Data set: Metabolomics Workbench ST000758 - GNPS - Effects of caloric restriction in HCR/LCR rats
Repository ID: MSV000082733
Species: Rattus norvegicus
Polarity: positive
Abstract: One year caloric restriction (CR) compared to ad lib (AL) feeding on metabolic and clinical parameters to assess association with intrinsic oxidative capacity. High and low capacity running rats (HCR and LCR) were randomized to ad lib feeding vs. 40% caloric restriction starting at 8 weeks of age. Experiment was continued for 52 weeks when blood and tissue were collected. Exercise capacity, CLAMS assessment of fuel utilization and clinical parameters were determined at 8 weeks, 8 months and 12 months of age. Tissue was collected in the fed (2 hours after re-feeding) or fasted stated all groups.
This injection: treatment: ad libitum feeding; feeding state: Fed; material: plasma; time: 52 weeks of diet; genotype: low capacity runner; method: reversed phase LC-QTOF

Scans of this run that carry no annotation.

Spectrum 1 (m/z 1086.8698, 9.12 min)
293.2105[7]
311.2210[10]
369.3501[72]
679.5616[7]
696.5905[100]
1069.7948[3]
1086.8660[19]

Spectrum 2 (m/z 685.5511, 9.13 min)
147.1164[1]
161.1328[1]
183.1713[1]
261.2618[1]
287.2701[1]
299.1979[2]
317.2093[11]
367.3366[1]
368.3431[1]
369.3517[23]
370.3516[2]
371.3605[3]
372.3640[1]
383.3245[1]
411.3531[1]
412.3503[1]
430.0829[1]
439.3842[2]
440.3758[2]
440.3954[1]
467.4109[2]
468.4185[5]
496.4436[1]
524.4760[1]
530.4635[1]
552.5045[1]
650.5809[1]
685.5532[100]

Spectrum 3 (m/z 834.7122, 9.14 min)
102.1272[2]
184.0751[3]
223.1689[2]
277.2144[6]
369.3476[3]
369.3643[2]
391.2783[2]
427.3751[4]
521.4680[2]
523.4713[16]
533.4233[2]
535.4419[9]
537.4553[2]
547.4802[2]
551.4973[2]
561.4502[28]
575.4952[2]
577.5197[12]
589.4839[21]
633.5913[1]
774.5478[4]
799.6715[2]
799.7422[3]
816.6785[4]
817.5217[1]
817.6925[64]
834.7124[100]

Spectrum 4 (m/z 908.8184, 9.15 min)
277.2178[12]
313.2748[6]
369.3525[6]
467.3687[5]
483.3656[3]
497.3830[3]
549.4902[4]
573.4839[6]
575.5065[14]
577.5201[14]
578.5280[3]
579.5324[100]
581.5333[3]
589.4844[84]
591.4930[4]
609.5048[6]
611.4733[8]
617.5113[63]
635.4666[9]
635.5218[6]
637.4730[3]
749.6274[65]
855.7236[6]
855.7582[8]
873.6910[3]
873.7532[73]
890.8090[3]
891.7098[45]

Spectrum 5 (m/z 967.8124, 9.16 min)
184.0740[12]
279.0951[1]
369.3518[1]
370.3505[1]
603.5305[1]
633.6393[1]
683.5531[1]
685.5653[2]
919.7359[1]
932.7506[2]
932.7838[2]
949.7938[1]
964.6673[1]
967.8122[100]

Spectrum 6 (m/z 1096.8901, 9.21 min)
303.2318[8]
367.3357[8]
369.3518[100]
391.2841[10]
671.5741[48]
688.6011[4]
706.6122[37]
1096.8849[23]

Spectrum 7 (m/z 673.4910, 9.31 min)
123.1184[3]
135.1161[5]
147.1168[6]
149.1317[5]
161.1332[7]
162.1359[4]
163.1454[3]
175.1471[4]
189.1624[3]
215.1771[3]
219.2072[3]
243.2103[3]
247.2421[5]
259.2391[3]
260.2484[3]
273.2506[3]
285.2219[4]
303.2308[25]
304.2351[6]
305.2462[11]
358.3424[8]
367.3313[6]
368.3377[5]
369.1819[4]
369.3498[90]
370.3539[100]
371.3579[78]
638.6133[33]

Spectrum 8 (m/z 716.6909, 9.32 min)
59.0624[31]
88.1115[1]
189.1628[1]
203.1804[1]
247.2491[1]
259.2428[1]
369.3500[4]
370.3657[1]
381.3475[2]
383.3340[2]
383.3705[6]
680.6329[2]
699.5696[9]
716.6902[100]

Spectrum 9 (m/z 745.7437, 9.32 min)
59.0633[14]
88.0769[2]
88.1133[72]
369.3519[3]
370.3487[2]
383.3672[6]
384.3699[9]
687.5378[2]
687.5780[5]
728.6970[2]
743.2605[2]
743.4001[2]
745.7421[100]

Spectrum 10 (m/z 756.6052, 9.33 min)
88.1124[2]
184.0749[1]
337.2412[15]
355.2509[6]
360.3535[1]
369.3507[6]
370.3508[1]
373.2605[1]
397.2951[3]
416.3054[1]
635.5224[1]
687.5735[1]
696.5818[35]
696.7160[1]
714.5903[1]
738.5863[1]
754.1462[2]
756.6019[100]

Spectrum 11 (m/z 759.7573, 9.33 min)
102.1288[100]
184.0736[55]
185.0761[8]
339.2663[2]
369.3398[2]
369.3551[3]
370.3572[7]
696.5847[11]
697.6011[4]
699.5580[4]
699.5891[8]
741.6022[3]
757.3013[3]
759.7466[67]

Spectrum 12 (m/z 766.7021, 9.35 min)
88.1136[100]
102.1290[73]
369.3528[4]

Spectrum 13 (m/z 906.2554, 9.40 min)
221.0836[2]
225.0441[1]
275.1947[1]
281.0545[3]
341.0178[4]
355.0688[10]
359.0263[2]
429.0893[17]
503.1006[2]
577.1337[1]
577.5233[3]
578.5310[5]
588.5128[1]
603.5335[2]
605.4838[2]
606.4828[3]
607.4918[2]
632.4926[2]
632.5096[1]
633.5170[1]
870.7472[7]
870.7765[3]
870.8036[1]
871.7419[3]
871.7729[2]
889.2379[3]
889.7505[2]
906.2610[100]

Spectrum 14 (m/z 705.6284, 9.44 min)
135.1184[2]
147.1163[3]
161.1324[3]
175.1470[2]
243.2100[3]
301.2161[5]
302.2168[4]
319.2265[40]
320.2289[28]
369.3513[81]
370.3551[100]
688.5712[89]

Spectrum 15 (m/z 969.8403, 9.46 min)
184.0728[14]
605.5519[1]
685.5596[3]
685.5910[1]
934.7838[4]
966.7269[1]
969.8297[100]

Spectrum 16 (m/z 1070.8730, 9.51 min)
277.2153[7]
295.2267[42]
369.3521[57]
663.5690[100]
680.5940[14]
1070.8673[24]

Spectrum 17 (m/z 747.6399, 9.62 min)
59.0631[6]
184.0713[1]
341.2084[4]
343.2258[1]
687.5562[3]
689.5684[1]
709.5524[15]
711.5583[6]
715.6025[1]
745.2307[1]
747.6365[100]

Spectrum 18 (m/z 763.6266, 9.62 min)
59.0636[14]
88.1138[12]
100.1125[23]
184.0742[100]
185.0784[17]
287.2757[5]
321.2074[18]
335.1844[16]
339.2161[7]
353.1885[7]
369.3540[61]
370.3661[11]
481.2896[6]
481.3137[8]
489.3875[8]
499.3002[15]
616.1741[26]
703.5421[10]
725.5189[15]
745.7457[11]
761.1648[31]
761.1911[5]

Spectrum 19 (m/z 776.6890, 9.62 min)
88.1139[14]
100.1133[1]
264.2683[3]
280.2612[1]
369.3518[1]
370.3568[1]
502.4946[3]
503.4147[1]
603.5363[1]
758.7376[17]
774.1937[1]
776.6893[100]

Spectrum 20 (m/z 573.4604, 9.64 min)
59.0612[15]
95.0876[2]
182.1822[22]
573.4680[100]

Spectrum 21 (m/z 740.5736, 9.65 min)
147.1174[3]
161.1309[2]
369.3518[100]
694.5593[5]
723.5391[4]
740.5712[58]

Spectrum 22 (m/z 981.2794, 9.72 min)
221.0835[2]
281.0534[6]
291.2293[12]
292.2382[5]
341.0215[3]
347.2575[5]
355.0594[4]
355.0749[2]
429.0804[3]
429.1035[2]
430.0899[4]
504.1079[4]
655.4840[7]
655.5109[5]
656.4891[6]
945.7783[5]
963.7239[66]
964.7294[100]
981.2756[84]

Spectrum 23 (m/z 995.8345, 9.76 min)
184.0724[2]
318.2105[1]
335.2266[1]
336.2278[3]
367.3228[1]
367.3391[1]
369.3563[10]
370.3592[7]
632.5763[4]
658.5986[4]
663.5663[2]
678.5468[3]
685.5647[1]
703.5519[3]
896.7271[1]
897.6698[2]
912.4945[1]
935.5300[1]
935.6307[3]
942.8142[7]
960.8018[13]
960.8414[4]
960.8989[1]
978.7022[6]
978.7395[5]
978.7994[10]
987.2125[1]
995.8329[100]

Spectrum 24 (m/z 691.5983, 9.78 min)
147.1172[2]
161.1321[4]
257.2268[2]
277.2167[14]
295.2278[34]
323.2645[2]
369.3535[10]
370.3582[3]
371.3604[4]
397.3826[100]
689.3738[2]
691.5983[66]

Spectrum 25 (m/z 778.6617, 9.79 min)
88.1132[56]
89.1171[3]
221.0484[11]
237.0422[12]
369.3536[5]
473.3264[14]
477.3963[5]
479.3008[4]
479.4122[10]
481.4228[6]
489.3296[5]
491.3423[16]
493.4215[6]
505.4218[8]
507.4406[22]
519.4388[6]
521.4534[16]
522.5242[3]
533.4599[6]
535.4673[9]
549.4853[4]
577.5112[7]
725.6061[7]
731.5818[6]
743.6185[100]
760.6387[5]
761.6304[28]
776.2218[4]

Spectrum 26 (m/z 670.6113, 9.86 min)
88.1098[2]
119.0860[2]
135.1174[4]
161.1349[3]
175.1466[3]
215.1799[3]
245.2241[4]
257.2292[4]
273.2551[4]
301.2428[8]
302.2485[5]
367.3299[11]
369.3497[100]
370.3527[3]
383.3494[2]
383.3634[15]
413.3639[3]
635.5722[4]
635.6355[3]
653.5952[8]

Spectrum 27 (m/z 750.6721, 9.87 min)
88.0761[1]
88.1133[21]
163.0782[1]
369.3528[2]
397.3871[1]
673.6036[1]
715.6967[1]
733.7224[1]
748.2153[1]
750.6699[100]

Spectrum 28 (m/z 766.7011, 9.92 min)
88.1147[1]
102.1285[17]
285.2416[1]
313.2688[1]
369.3537[2]
465.3902[3]
467.4076[7]
493.4250[12]
495.4403[5]
507.4419[2]
509.4492[1]
521.4567[5]
523.4734[4]
537.4913[1]
549.4847[3]
551.5022[4]
577.5197[4]
579.5291[4]
581.5481[1]
605.5574[1]
730.7364[1]
748.6569[2]
748.7495[2]
749.5233[1]
764.2210[1]
766.6940[100]

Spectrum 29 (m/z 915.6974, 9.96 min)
88.0772[6]
88.1137[100]
89.1186[10]
355.0621[5]
369.3476[9]
445.1342[7]
547.4715[68]
549.4903[19]
573.4774[16]
573.5096[9]
599.5010[42]
599.5430[4]
602.5154[24]
604.5464[6]
757.6081[5]
819.5704[5]
849.6927[10]
856.7484[7]
880.8005[10]
880.8466[7]
898.7397[22]
898.7725[8]
898.8106[12]
912.8065[7]
912.8535[10]

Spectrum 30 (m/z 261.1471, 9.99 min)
98.9764[100]
99.9778[16]
101.9516[5]
116.9881[8]
140.0042[15]
140.0130[6]
141.0076[3]
141.0453[6]
158.9977[20]
159.0158[6]
160.0082[6]
160.0390[13]
177.0057[3]
178.0089[17]
201.0269[4]
201.0759[14]

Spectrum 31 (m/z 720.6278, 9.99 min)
147.1165[5]
149.0286[5]
149.1315[4]
161.1338[5]
203.1802[6]
219.2046[4]
261.2513[4]
287.2711[4]
303.2347[17]
313.1443[8]
321.2449[5]
367.3383[9]
369.3510[100]
370.3547[4]
381.3499[12]
383.3678[92]
391.2830[7]
564.4453[5]
579.5329[44]
646.6887[6]
671.5720[23]
685.7200[7]
688.5892[4]
703.5798[4]
703.6328[11]
703.7194[9]
703.7557[8]
720.6210[80]

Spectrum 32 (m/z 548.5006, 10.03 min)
88.1130[4]
107.0503[27]
149.0590[40]
163.1116[7]
167.0700[20]
264.2765[4]
291.1943[4]
345.1975[5]
345.2206[3]
419.3507[76]
419.3769[9]
468.3812[35]
475.4100[100]
507.3730[4]
530.5217[3]
531.4011[30]
531.4844[3]

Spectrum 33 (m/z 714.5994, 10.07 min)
133.1068[2]
161.1340[6]
165.1648[2]
175.1485[2]
219.2068[3]
233.2278[4]
243.2095[6]
247.2417[3]
257.2241[6]
259.2426[3]
367.3285[15]
369.3491[100]
370.3627[4]
385.3433[12]
398.3806[3]
579.4772[3]
714.5891[68]

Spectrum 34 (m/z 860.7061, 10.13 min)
338.2770[6]
339.2903[5]
367.3397[6]
369.3494[27]
559.4704[9]
560.4716[18]
561.4860[57]
562.4904[99]
563.4899[100]
564.5042[12]
565.5148[10]
574.4898[7]
575.5003[11]
576.5043[12]
577.5034[7]
586.4810[13]
587.4923[14]
588.5182[6]
589.5095[6]
590.5199[6]
599.4983[14]
600.5042[42]
601.5080[62]
602.5216[23]
603.5275[39]
671.5523[8]
825.7214[10]
843.7295[67]

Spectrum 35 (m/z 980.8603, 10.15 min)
102.1285[9]
291.2302[8]
369.3504[5]
655.4957[13]
945.8151[5]
963.7259[100]
977.6473[2]

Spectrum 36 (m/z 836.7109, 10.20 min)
279.2310[2]
367.3355[30]
369.3506[100]
383.3314[2]
536.4699[2]
537.4798[5]
538.4832[5]
539.4955[5]
549.4771[3]
562.4902[3]
563.4951[8]
565.5131[3]
576.5038[5]
577.5076[5]
647.5711[21]
663.5762[3]

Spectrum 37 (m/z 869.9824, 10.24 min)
88.1103[3]
147.1131[8]
184.0721[9]
369.3510[6]
370.3547[5]
551.4886[26]
551.5101[25]
569.4572[4]
571.4634[18]
573.4722[12]
575.4832[16]
580.5389[16]
597.4919[12]
597.5160[4]
782.5667[37]
836.5480[9]
851.6860[10]
851.7227[100]
852.6509[10]

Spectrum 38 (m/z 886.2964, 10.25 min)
580.8295[5]
581.8359[52]
582.8384[5]
612.8828[2]
613.8906[26]
614.8982[1]
867.8303[2]
886.2944[100]

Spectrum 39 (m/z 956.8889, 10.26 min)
100.1121[2]
102.1289[92]
291.2306[9]
369.3512[3]
599.5148[3]
631.5306[10]
652.6054[5]
655.4872[4]
939.7645[100]

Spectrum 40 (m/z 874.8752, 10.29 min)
263.2365[3]
264.2401[2]
573.4863[6]
574.4899[20]
575.4988[48]
576.5058[89]
577.5092[100]
578.5195[17]
579.5244[17]
599.5016[14]
600.5057[54]
601.5097[72]
602.5182[7]
603.5244[9]
839.7384[7]
857.7484[65]
871.9636[4]

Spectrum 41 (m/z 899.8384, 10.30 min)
261.2213[2]
263.2369[4]
264.2400[2]
337.2737[2]
339.2893[3]
576.5058[3]
597.4855[2]
598.4881[5]
599.5018[53]
600.5051[84]
601.5171[70]
602.5196[100]
603.5337[10]
604.5361[19]
626.5189[3]
864.7497[9]
882.7596[79]
896.8922[6]

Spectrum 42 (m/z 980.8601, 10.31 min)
88.1137[1]
100.1126[4]
102.1283[1]
263.2375[1]
291.2314[2]
369.3537[1]
370.3586[1]
577.5205[1]
599.4995[4]
600.5059[6]
601.5143[5]
602.5194[8]
603.5270[1]
604.5358[2]
655.4900[4]
882.7651[1]
920.7028[1]
945.7905[1]
963.7224[31]
977.5995[1]
977.6891[1]
980.8542[100]

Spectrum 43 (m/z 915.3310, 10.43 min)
609.8647[10]
610.8712[71]
611.8776[75]
612.8837[54]
613.8901[23]
614.8937[4]
912.3920[2]
915.3284[100]

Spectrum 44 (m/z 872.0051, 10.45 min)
537.4964[23]
551.4980[100]
551.5157[24]
577.5085[49]
784.5968[92]
854.8071[66]

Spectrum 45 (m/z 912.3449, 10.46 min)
606.8457[9]
607.8527[85]
608.8589[100]
609.8652[87]
610.8717[66]
611.8771[49]
612.8849[29]
613.8891[12]
614.8915[2]
879.7366[3]

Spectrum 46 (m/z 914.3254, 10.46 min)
608.8596[7]
609.8651[57]
610.8715[63]
611.8771[52]
612.8833[32]
613.8899[14]
614.8937[2]
911.3884[2]
914.3228[100]

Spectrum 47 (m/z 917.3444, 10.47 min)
610.8981[5]
611.8783[26]
612.8826[100]
613.8889[78]
614.8953[18]
914.3929[5]
917.3398[84]

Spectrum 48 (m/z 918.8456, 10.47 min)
611.8995[2]
612.8837[15]
613.8882[100]
614.8939[36]
615.8964[3]

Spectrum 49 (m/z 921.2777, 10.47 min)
612.8837[3]
613.8887[22]
614.8937[62]
615.8967[100]
616.8996[86]
617.9038[3]

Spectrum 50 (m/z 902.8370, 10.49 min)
263.2360[2]
577.5135[2]
599.5023[7]
600.5054[18]
601.5135[44]
602.5209[75]
603.5251[100]
604.5355[63]
605.5391[69]
606.5526[3]
607.5537[4]
628.5333[2]
629.5395[4]
867.7659[5]
885.7783[42]
899.9197[3]

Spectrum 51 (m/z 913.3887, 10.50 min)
607.8506[8]
608.8589[84]
609.8653[100]
610.8719[82]
611.8781[55]
612.8836[37]
613.8885[17]
614.8886[2]
910.3837[2]
